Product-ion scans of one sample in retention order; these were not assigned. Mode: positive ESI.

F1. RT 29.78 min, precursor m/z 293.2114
(97.063 8); (101.061 8); (161.142 8); (165.130 8); (181.081 8); (184.082 7); (187.904 8); (188.942 8); (189.117 8); (208.067 9); (217.857 7); (220.141 7); (245.098 9); (261.116 7); (267.203 8); (269.915 8); (270.134 9); (277.139 9); (277.215 9); (278.213 7); (279.006 8); (293.209 100)

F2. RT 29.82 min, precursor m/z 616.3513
(108.046 31); (124.082 33); (141.090 33); (152.073 36); (188.091 38); (189.104 56); (193.057 36); (201.047 34); (206.107 33); (306.279 35); (308.906 47); (313.276 94); (327.085 32); (359.170 32); (437.177 35); (474.199 33); (479.222 32); (521.200 34); (528.125 40); (532.302 79); (533.304 81); (598.332 100)

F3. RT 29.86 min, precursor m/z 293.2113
(97.992 7); (113.995 6); (136.931 8); (159.118 8); (171.097 9); (171.115 7); (171.136 7); (176.984 9); (182.045 7); (189.059 8); (198.139 9); (239.112 9); (242.096 7); (243.065 11); (250.118 8); (252.050 8); (252.786 11); (272.979 8); (276.890 6); (288.146 9); (291.203 7); (293.209 100)

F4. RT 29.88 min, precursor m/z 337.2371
(47.959 7); (136.937 16); (154.946 8); (163.130 8); (182.932 7); (190.973 7); (210.963 8); (228.982 10); (242.043 8); (249.106 8); (253.127 9); (259.128 9); (270.141 7); (287.168 9); (288.089 8); (301.225 7); (308.228 8); (310.912 7); (319.184 7); (328.050 8); (335.220 45); (337.235 100)

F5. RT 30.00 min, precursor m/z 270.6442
(104.108 100); (107.002 44); (107.897 40); (109.107 38); (112.995 40); (114.885 44); (123.113 39); (131.040 50); (137.159 52); (143.080 41); (147.972 38); (148.120 45); (150.048 98); (159.053 38); (163.046 48); (169.050 43); (174.983 43); (176.916 38); (184.015 39); (229.218 44); (240.104 58); (240.128 42)

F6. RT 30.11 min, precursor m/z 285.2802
(104.111 35); (126.911 33); (136.929 30); (154.960 32); (159.138 71); (160.057 37); (163.155 33); (192.951 45); (195.079 42); (203.028 33); (225.090 31); (231.933 31); (234.010 30); (237.996 36); (240.100 45); (242.950 30); (247.132 30); (254.011 32); (256.000 56); (275.124 35); (283.097 30); (285.280 100)

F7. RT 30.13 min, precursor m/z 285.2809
(78.952 60); (103.077 52); (117.093 46); (124.115 48); (147.120 52); (168.146 54); (184.075 50); (189.013 62); (211.183 48); (214.025 46); (236.977 47); (238.992 45); (240.100 100); (245.222 53); (252.150 50); (266.115 54); (272.992 45); (274.005 46); (274.071 61); (277.155 48); (280.146 49); (282.044 47)

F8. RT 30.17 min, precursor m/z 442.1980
(104.107 80); (112.997 49); (149.136 50); (162.944 48); (191.171 58); (193.048 50); (210.963 64); (219.033 57); (228.981 53); (246.051 48); (250.115 65); (275.268 54); (280.120 70); (280.150 100); (289.155 68); (296.064 49); (307.194 51); (319.191 92); (383.157 61); (419.177 62); (432.164 59); (439.178 52)

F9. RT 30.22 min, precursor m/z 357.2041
(107.083 74); (121.102 76); (140.146 78); (141.129 78); (157.105 71); (163.109 76); (166.957 93); (240.110 100); (241.944 76); (243.134 72); (265.334 81); (278.919 91); (286.693 90); (288.892 98); (290.897 86); (306.896 84); (321.141 76); (332.311 88); (333.156 74); (342.165 83); (355.174 74); (355.211 93)

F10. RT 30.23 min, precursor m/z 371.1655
(52.015 59); (154.942 55); (178.061 57); (197.230 56); (248.946 56); (259.153 63); (261.043 67); (262.066 53); (265.030 63); (307.932 52); (310.033 76); (324.139 58); (325.128 73); (326.043 59); (334.217 60); (341.265 62); (346.124 52); (350.892 56); (356.067 56); (367.301 60); (368.316 56); (369.194 100)

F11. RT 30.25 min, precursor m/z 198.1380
(98.991 47); (130.983 41); (137.036 41); (137.967 52); (138.952 44); (140.966 44); (145.926 57); (148.974 43); (152.957 59); (156.963 45); (162.163 40); (163.026 60); (169.069 45); (174.973 47); (175.956 100); (175.986 49); (176.974 41); (177.027 45); (178.077 68); (179.990 50); (185.102 48); (189.032 52)

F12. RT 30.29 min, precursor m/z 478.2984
(166.072 97); (184.091 68); (201.058 59); (202.126 68); (231.092 67); (283.998 81); (308.829 75); (309.159 80); (317.144 61); (323.179 62); (330.037 67); (337.276 65); (339.279 78); (340.875 67); (398.801 67); (410.016 61); (413.269 65); (453.233 59); (457.103 81); (464.284 100); (469.320 64); (475.697 67)

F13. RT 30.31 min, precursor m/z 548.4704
(102.092 29); (125.003 28); (184.082 37); (199.078 31); (219.171 75); (237.228 26); (270.277 54); (271.284 28); (272.283 52); (315.329 27); (384.147 26); (389.161 29); (432.177 26); (488.211 26); (492.130 29); (495.316 26); (497.738 30); (525.245 31); (531.783 27); (534.346 25); (546.353 27); (548.468 100)

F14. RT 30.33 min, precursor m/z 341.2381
(107.083 62); (159.110 41); (170.980 67); (175.108 47); (180.952 50); (190.042 42); (192.913 47); (216.061 45); (240.085 52); (248.914 48); (268.078 49); (273.044 45); (278.863 58); (284.118 41); (313.160 50); (319.201 60); (321.369 52); (323.220 100); (325.285 47); (337.186 51); (339.257 42); (341.243 61)

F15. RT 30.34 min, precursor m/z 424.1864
(109.099 54); (136.934 53); (142.083 57); (147.042 57); (149.048 57); (279.993 83); (280.146 62); (289.154 71); (295.207 56); (331.215 55); (341.225 100); (352.114 57); (370.746 65); (383.157 77); (383.332 66); (388.161 55); (401.180 57); (417.700 59); (419.171 85); (420.187 68); (421.242 54); (422.358 64)

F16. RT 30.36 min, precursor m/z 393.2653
(91.991 78); (123.120 71); (133.063 85); (141.952 80); (154.943 90); (182.107 78); (267.278 85); (272.785 73); (293.133 85); (295.912 100); (296.220 76); (319.070 75); (323.222 71); (324.256 95); (337.278 95); (341.223 86); (347.138 85); (348.332 83); (351.864 76); (368.880 76); (372.994 73); (391.219 81)

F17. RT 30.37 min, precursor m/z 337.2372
(115.040 26); (148.903 25); (182.107 34); (193.098 41); (200.171 26); (210.109 32); (212.199 28); (250.942 34); (258.942 31); (266.936 31); (269.925 29); (272.880 29); (294.094 37); (294.921 34); (305.917 27); (306.182 36); (307.094 31); (313.911 27); (316.050 34); (331.205 25); (335.221 89); (337.235 100)

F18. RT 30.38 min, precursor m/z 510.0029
(163.150 50); (235.070 53); (258.208 57); (267.991 50); (270.268 100); (281.266 52); (298.281 65); (309.284 57); (315.071 51); (334.184 50); (341.247 54); (380.961 51); (385.099 56); (405.995 53); (426.834 61); (435.333 62); (443.714 51); (445.484 54); (475.354 58); (478.247 68); (485.201 52); (508.169 53)

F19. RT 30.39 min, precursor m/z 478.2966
(93.068 57); (104.109 100); (119.088 52); (124.998 51); (194.993 66); (276.182 52); (306.088 51); (309.868 60); (316.283 59); (323.895 66); (333.029 60); (342.246 64); (350.254 51); (361.094 59); (369.801 58); (372.257 55); (394.108 50); (403.218 61); (433.190 60); (454.989 55); (470.734 50); (472.254 60)

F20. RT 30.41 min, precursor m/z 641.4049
(138.135 28); (185.044 30); (191.122 24); (204.921 37); (209.116 27); (339.283 25); (340.291 28); (368.884 23); (381.847 35); (409.276 28); (415.261 28); (475.719 25); (486.270 24); (496.774 24); (505.456 31); (516.968 38); (517.416 30); (541.459 33); (556.675 24); (572.240 28); (620.451 26); (641.402 100)

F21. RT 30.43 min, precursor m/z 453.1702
(58.956 28); (184.939 23); (272.050 23); (277.079 29); (302.089 28); (319.148 24); (323.222 47); (336.895 23); (341.231 37); (344.239 23); (359.248 100); (366.074 28); (393.086 22); (404.185 27); (411.488 25); (418.273 25); (422.833 23); (432.255 25); (440.177 27); (442.693 23); (451.213 23); (453.176 59)

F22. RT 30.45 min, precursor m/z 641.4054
(123.115 31); (166.061 28); (184.077 30); (248.804 30); (272.027 24); (291.963 25); (296.056 27); (327.916 23); (330.902 25); (331.007 23); (335.024 30); (339.293 31); (389.243 31); (399.385 35); (545.107 26); (556.075 26); (572.178 24); (621.388 32); (622.990 77); (639.219 24); (639.516 36); (641.398 100)

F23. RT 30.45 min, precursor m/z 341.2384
(133.065 100); (162.947 63); (187.038 82); (195.029 63); (195.068 66); (202.004 72); (215.182 72); (271.116 63); (290.992 100); (296.734 63); (299.151 77); (299.908 71); (305.107 74); (306.116 65); (307.080 86); (308.913 69); (313.714 89); (320.254 72); (320.938 85); (324.170 69); (330.887 85); (331.119 62)

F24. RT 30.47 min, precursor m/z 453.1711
(209.985 32); (224.089 34); (226.034 36); (245.989 31); (247.257 33); (266.037 33); (299.164 36); (304.670 34); (322.118 35); (323.220 57); (335.003 40); (341.232 55); (356.183 32); (359.243 73); (360.243 50); (368.872 36); (397.099 35); (407.017 32); (428.154 32); (443.186 35); (445.261 32); (453.170 100)

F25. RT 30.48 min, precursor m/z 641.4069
(177.947 22); (242.018 22); (289.048 22); (298.068 26); (344.069 29); (354.919 28); (357.186 23); (367.142 26); (371.156 21); (373.227 22); (380.185 22); (392.893 23); (434.682 23); (447.211 22); (468.166 23); (531.173 23); (543.112 23); (543.766 23); (552.221 26); (568.255 24); (582.611 21); (641.398 100)

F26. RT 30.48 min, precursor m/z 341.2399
(127.001 23); (136.992 22); (180.955 24); (187.120 21); (200.844 20); (231.013 18); (241.001 21); (247.113 19); (252.900 20); (265.149 21); (293.900 20); (295.192 21); (298.113 21); (310.888 24); (319.169 21); (322.754 26); (323.228 21); (335.192 22); (337.205 19); (339.026 24); (339.247 100); (339.283 24)

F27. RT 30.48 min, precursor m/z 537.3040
(95.085 35); (122.100 32); (150.099 34); (156.057 35); (163.859 34); (169.084 34); (170.151 35); (258.152 33); (266.950 34); (270.278 64); (297.176 43); (305.931 38); (316.108 34); (373.724 39); (387.260 38); (437.187 100); (438.467 34); (469.255 44); (485.319 38); (498.491 48); (521.186 44); (537.306 68)

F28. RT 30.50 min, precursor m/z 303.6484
(105.112 70); (131.091 81); (154.943 65); (156.111 75); (161.061 84); (184.071 77); (216.883 68); (228.096 77); (231.095 70); (240.101 74); (241.236 81); (248.942 84); (254.157 93); (256.139 74); (260.191 75); (267.057 70); (271.056 100); (274.944 67); (275.050 84); (291.895 71); (301.898 70); (302.140 68)

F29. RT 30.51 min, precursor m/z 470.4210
(136.057 21); (171.068 20); (173.114 26); (184.066 28); (242.249 100); (243.259 35); (268.072 23); (282.040 20); (305.190 25); (320.300 23); (399.719 20); (403.198 35); (405.990 25); (414.940 21); (419.201 20); (426.226 23); (438.538 26); (441.784 22); (443.186 26); (451.152 20); (468.345 30); (470.415 29)

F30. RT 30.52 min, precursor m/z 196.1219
(83.998 48); (99.085 41); (120.953 52); (134.941 40); (138.947 38); (138.966 55); (144.057 57); (148.062 76); (156.966 100); (158.972 60); (164.096 55); (167.078 38); (170.964 48); (174.974 49); (176.097 47); (177.003 56); (180.971 40); (185.098 54); (187.120 65); (187.147 46); (194.116 79); (196.124 69)

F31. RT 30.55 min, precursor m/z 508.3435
(104.107 48); (113.105 26); (130.061 28); (154.024 27); (184.071 64); (205.051 29); (236.086 30); (268.085 37); (308.871 32); (326.225 27); (340.115 28); (352.685 34); (365.159 29); (370.218 26); (444.188 27); (458.060 33); (461.857 31); (467.069 26); (471.222 33); (492.086 29); (506.820 28); (508.338 100)

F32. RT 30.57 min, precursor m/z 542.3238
(130.161 29); (136.085 32); (141.004 32); (147.117 32); (149.063 28); (152.053 42); (270.279 49); (322.940 42); (380.185 31); (394.780 28); (462.165 28); (480.476 30); (483.246 49); (491.147 33); (498.140 29); (498.990 29); (507.493 41); (525.072 29); (532.284 36); (540.358 29); (540.429 35); (542.330 100)

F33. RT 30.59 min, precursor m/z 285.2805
(49.896 39); (131.108 38); (135.117 32); (143.007 32); (164.150 31); (184.974 38); (221.151 35); (225.216 36); (225.249 42); (227.205 37); (231.113 33); (242.898 40); (252.944 42); (260.917 40); (262.924 36); (269.099 42); (270.091 40); (271.106 36); (272.187 35); (279.142 44); (283.150 34); (285.277 100)

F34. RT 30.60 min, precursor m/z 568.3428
(149.134 28); (165.086 26); (180.091 30); (184.072 100); (229.128 24); (271.279 23); (338.239 25); (365.066 26); (365.366 24); (390.346 26); (413.822 24); (424.020 25); (437.335 28); (444.234 27); (450.823 33); (452.928 27); (456.797 24); (458.230 31); (483.961 36); (521.127 32); (541.639 26); (568.337 71)

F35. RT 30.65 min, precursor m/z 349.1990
(145.093 37); (162.992 31); (193.076 41); (206.121 37); (207.044 35); (233.235 42); (272.897 44); (279.910 39); (287.215 31); (290.043 32); (293.699 39); (299.116 35); (301.916 33); (305.145 31); (308.902 33); (315.230 39); (321.226 37); (323.231 38); (335.068 34); (336.278 37); (347.272 32); (349.197 100)

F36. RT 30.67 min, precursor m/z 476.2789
(120.968 70); (149.022 56); (195.196 63); (236.123 60); (312.928 60); (333.729 62); (335.272 61); (350.206 66); (353.814 79); (409.702 61); (422.984 65); (427.266 66); (433.128 100); (433.226 89); (445.022 65); (450.164 70); (451.138 72); (454.996 61); (466.734 62); (469.160 56); (470.152 56); (472.942 68)

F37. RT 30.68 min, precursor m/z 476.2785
(104.105 28); (120.938 28); (125.129 28); (164.007 28); (180.955 33); (184.070 44); (229.122 36); (282.776 31); (288.136 28); (309.203 30); (356.224 34); (385.188 28); (396.006 58); (399.191 31); (399.743 33); (416.315 34); (418.672 29); (443.186 34); (458.737 34); (465.265 36); (469.156 52); (476.273 100)

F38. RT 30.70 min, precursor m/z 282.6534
(112.149 56); (149.131 49); (157.122 55); (158.038 56); (180.939 46); (184.073 56); (191.173 48); (192.916 55); (193.945 52); (213.813 65); (215.024 49); (237.081 49); (248.773 49); (251.920 47); (254.877 58); (260.917 52); (262.175 47); (270.936 53); (272.920 49); (274.153 55); (278.966 57); (280.151 100)

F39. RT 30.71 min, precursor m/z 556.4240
(143.071 12); (163.145 14); (169.087 24); (181.086 19); (197.083 16); (240.893 12); (256.268 11); (257.261 12); (273.163 12); (286.272 12); (297.176 11); (298.202 11); (336.187 11); (340.214 16); (431.276 11); (449.194 18); (481.274 12); (497.152 14); (516.180 11); (536.205 14); (554.527 16); (556.419 100)

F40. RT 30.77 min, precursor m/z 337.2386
(107.083 13); (139.081 13); (143.085 14); (153.020 14); (175.050 15); (228.977 14); (230.923 15); (240.116 14); (245.157 16); (260.204 13); (276.913 23); (277.152 19); (294.914 14); (294.938 19); (302.677 14); (306.366 15); (315.251 19); (316.046 19); (316.209 15); (319.225 17); (335.222 39); (337.236 100)

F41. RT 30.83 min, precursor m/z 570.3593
(104.107 13); (119.088 8); (132.078 8); (184.074 62); (219.937 9); (266.108 8); (268.075 8); (271.017 9); (288.933 8); (289.978 9); (340.683 8); (360.686 9); (387.906 10); (390.956 8); (437.289 10); (440.247 11); (463.773 11); (475.258 9); (529.272 9); (539.812 9); (568.340 12); (570.354 100)

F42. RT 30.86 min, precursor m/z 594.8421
(104.108 22); (146.987 23); (159.002 22); (184.072 92); (185.074 43); (261.020 21); (271.145 22); (285.024 22); (285.175 24); (321.051 24); (346.334 23); (378.139 23); (404.233 22); (422.220 25); (434.130 23); (444.112 25); (452.784 24); (456.108 23); (531.269 23); (533.272 59); (592.336 72); (594.841 100)

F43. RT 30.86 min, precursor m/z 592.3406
(139.891 34); (143.092 31); (173.135 30); (184.073 71); (189.004 33); (222.030 43); (261.027 32); (271.056 31); (293.051 49); (293.177 30); (337.226 33); (410.165 29); (416.010 30); (430.752 32); (452.797 34); (490.278 30); (494.696 29); (497.323 41); (533.259 46); (533.362 30); (557.097 32); (592.336 100)

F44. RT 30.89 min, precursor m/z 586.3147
(50.022 47); (116.069 35); (146.980 56); (158.083 37); (175.954 35); (235.170 43); (254.918 35); (257.241 35); (267.193 37); (276.080 38); (276.132 41); (293.968 43); (347.675 39); (415.398 49); (424.675 39); (497.775 42); (518.322 100); (520.328 40); (529.322 49); (539.114 37); (584.513 39); (586.313 62)

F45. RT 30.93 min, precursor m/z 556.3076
(140.072 46); (149.034 30); (156.138 64); (212.051 31); (220.040 32); (266.086 29); (313.264 27); (347.680 29); (356.182 30); (359.124 32); (391.073 28); (413.111 33); (414.288 29); (461.134 29); (487.933 29); (497.558 30); (508.290 32); (519.335 30); (532.320 29); (552.824 29); (554.529 100); (556.302 56)

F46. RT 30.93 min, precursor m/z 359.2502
(86.094 80); (136.067 92); (154.941 80); (173.006 77); (190.017 90); (191.105 80); (191.138 78); (193.106 98); (222.977 77); (263.933 85); (276.152 83); (285.145 95); (290.910 82); (314.154 85); (317.235 85); (321.226 88); (324.740 100); (329.149 83); (337.208 82); (339.177 90); (340.691 93); (346.882 88)

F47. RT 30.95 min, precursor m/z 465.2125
(139.036 45); (258.075 48); (259.034 44); (273.130 46); (347.175 45); (364.348 44); (383.160 56); (384.156 53); (398.872 50); (408.037 53); (413.810 43); (419.175 100); (420.183 44); (431.197 45); (432.428 47); (437.185 69); (442.188 75); (443.190 45); (451.769 58); (455.403 44); (459.317 45); (460.199 50)

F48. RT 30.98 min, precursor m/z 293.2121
(48.013 26); (107.043 27); (135.117 31); (157.075 30); (165.130 30); (166.131 25); (173.051 28); (188.057 29); (194.990 32); (197.132 23); (198.962 23); (201.126 23); (214.937 30); (227.214 27); (232.928 23); (235.934 34); (238.046 29); (252.922 33); (269.912 43); (275.201 29); (286.288 27); (293.213 100)

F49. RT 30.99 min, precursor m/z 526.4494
(95.078 16); (104.105 20); (135.115 16); (178.119 15); (198.145 27); (229.188 16); (238.962 16); (261.229 21); (272.216 20); (273.216 15); (298.267 34); (339.187 17); (344.822 15); (373.163 15); (413.758 15); (449.114 18); (455.977 16); (517.013 19); (518.281 18); (519.254 17); (524.522 22); (526.446 100)

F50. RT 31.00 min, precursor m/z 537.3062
(104.103 16); (173.025 16); (230.935 18); (235.036 17); (245.138 17); (293.062 18); (332.009 18); (341.165 17); (366.317 16); (366.675 18); (367.182 21); (387.139 17); (445.215 18); (447.674 20); (461.878 24); (486.954 16); (494.515 18); (504.490 20); (510.409 16); (519.159 24); (520.392 17); (537.303 100)

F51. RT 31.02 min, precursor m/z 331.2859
(75.931 55); (109.100 55); (141.167 62); (157.087 50); (176.895 52); (195.101 52); (219.209 71); (231.189 66); (246.120 55); (260.910 70); (269.902 55); (277.082 60); (287.073 54); (296.220 63); (300.342 62); (310.120 60); (313.270 100); (314.210 65); (314.281 55); (319.156 52); (321.041 67); (329.247 54)

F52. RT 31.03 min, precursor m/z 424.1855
(153.092 73); (186.009 70); (193.023 100); (204.144 66); (210.960 64); (213.109 66); (240.952 78); (256.980 64); (263.064 70); (265.758 69); (271.096 93); (302.901 64); (322.764 69); (323.222 69); (328.961 69); (341.247 78); (363.991 67); (366.866 69); (368.044 89); (381.213 69); (382.146 79); (401.160 67)

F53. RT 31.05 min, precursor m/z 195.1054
(95.051 19); (95.066 19); (109.068 16); (121.027 100); (121.076 17); (123.084 20); (133.065 15); (138.955 16); (139.041 23); (147.119 20); (149.014 18); (149.057 14); (157.042 15); (158.972 17); (167.031 14); (167.068 30); (173.033 15); (174.973 21); (176.123 17); (185.096 16); (185.117 19); (195.104 47)

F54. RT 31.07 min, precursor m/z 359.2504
(105.067 61); (110.977 70); (135.085 80); (143.080 67); (145.050 83); (145.107 58); (155.030 74); (157.876 70); (210.972 68); (220.932 59); (221.204 67); (227.901 100); (276.215 65); (303.754 67); (305.166 70); (329.965 73); (331.658 82); (333.203 64); (338.656 71); (340.144 62); (340.356 91); (340.657 79)

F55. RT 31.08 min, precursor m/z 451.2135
(109.896 31); (137.057 55); (149.131 28); (185.082 37); (187.033 31); (242.932 28); (259.031 29); (266.147 28); (277.135 36); (308.748 28); (315.067 32); (324.227 34); (341.237 100); (359.249 55); (368.125 29); (372.211 37); (387.144 36); (389.350 70); (400.105 31); (420.175 38); (420.207 30); (451.209 35)

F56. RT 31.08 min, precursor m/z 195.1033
(95.049 58); (108.866 51); (109.099 46); (117.945 44); (119.018 56); (121.030 88); (121.093 42); (125.045 68); (139.008 48); (143.092 42); (150.073 42); (156.962 42); (159.989 49); (167.073 72); (167.142 43); (172.970 100); (174.967 52); (180.094 49); (181.981 46); (185.093 42); (192.132 59); (192.979 44)

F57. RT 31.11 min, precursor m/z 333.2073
(120.995 32); (121.104 38); (123.047 54); (185.030 53); (217.035 43); (224.130 32); (240.245 46); (243.208 40); (257.050 38); (281.246 34); (292.211 43); (300.249 43); (308.908 42); (308.916 47); (313.266 54); (314.866 33); (319.172 41); (322.146 60); (324.675 43); (329.141 49); (330.879 47); (331.199 100)

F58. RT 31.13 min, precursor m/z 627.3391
(74.948 22); (94.064 19); (140.985 21); (203.054 36); (282.311 17); (286.278 17); (288.122 21); (320.047 17); (335.181 22); (388.051 17); (458.737 17); (465.280 80); (478.307 18); (488.267 26); (494.962 17); (520.777 17); (526.220 22); (530.060 18); (537.822 18); (561.401 17); (624.317 33); (627.333 100)

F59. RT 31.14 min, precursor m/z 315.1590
(80.972 58); (116.927 55); (122.058 60); (136.929 63); (149.068 55); (155.116 66); (162.138 60); (167.039 67); (172.996 55); (174.895 55); (212.921 60); (250.945 62); (279.228 62); (288.115 74); (293.143 56); (295.194 69); (295.231 62); (296.175 63); (306.105 70); (307.900 60); (313.234 60); (315.158 100)

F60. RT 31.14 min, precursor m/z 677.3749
(109.103 37); (163.015 41); (269.262 38); (290.931 42); (298.985 35); (304.194 43); (357.300 91); (382.149 43); (385.879 42); (401.108 39); (451.210 39); (462.220 35); (597.928 39); (607.568 37); (611.501 41); (612.726 35); (621.080 44); (654.083 36); (664.053 39); (668.979 42); (675.838 36); (677.372 100)

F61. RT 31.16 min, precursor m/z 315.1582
(92.866 24); (103.056 23); (146.984 22); (169.125 22); (170.956 24); (179.145 22); (203.026 21); (217.044 19); (229.089 21); (244.136 28); (254.867 20); (258.100 21); (263.083 21); (277.151 25); (279.231 43); (283.174 26); (294.919 24); (301.114 24); (301.891 21); (308.102 25); (313.220 20); (315.157 100)

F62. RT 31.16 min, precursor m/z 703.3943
(101.061 22); (145.047 22); (147.042 22); (152.067 19); (241.131 25); (264.267 20); (283.023 20); (322.200 20); (343.243 20); (380.828 25); (439.333 19); (441.212 22); (444.351 30); (488.852 21); (527.110 20); (574.168 21); (602.226 24); (656.384 20); (672.507 22); (689.349 20); (701.362 26); (703.388 100)

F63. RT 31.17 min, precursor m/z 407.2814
(125.000 20); (135.119 20); (183.866 22); (184.070 25); (192.860 23); (214.919 20); (250.948 22); (323.229 37); (341.237 100); (342.236 24); (349.224 21); (351.178 23); (354.252 20); (356.866 21); (359.246 92); (361.251 24); (367.369 21); (385.016 21); (397.182 21); (398.352 27); (404.193 26); (405.181 47)

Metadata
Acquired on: maXis
Run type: medium control
Dose: 8 mg per 100 uL
Material: plant feed
Dataset: Autism MIA mouse model 20140808
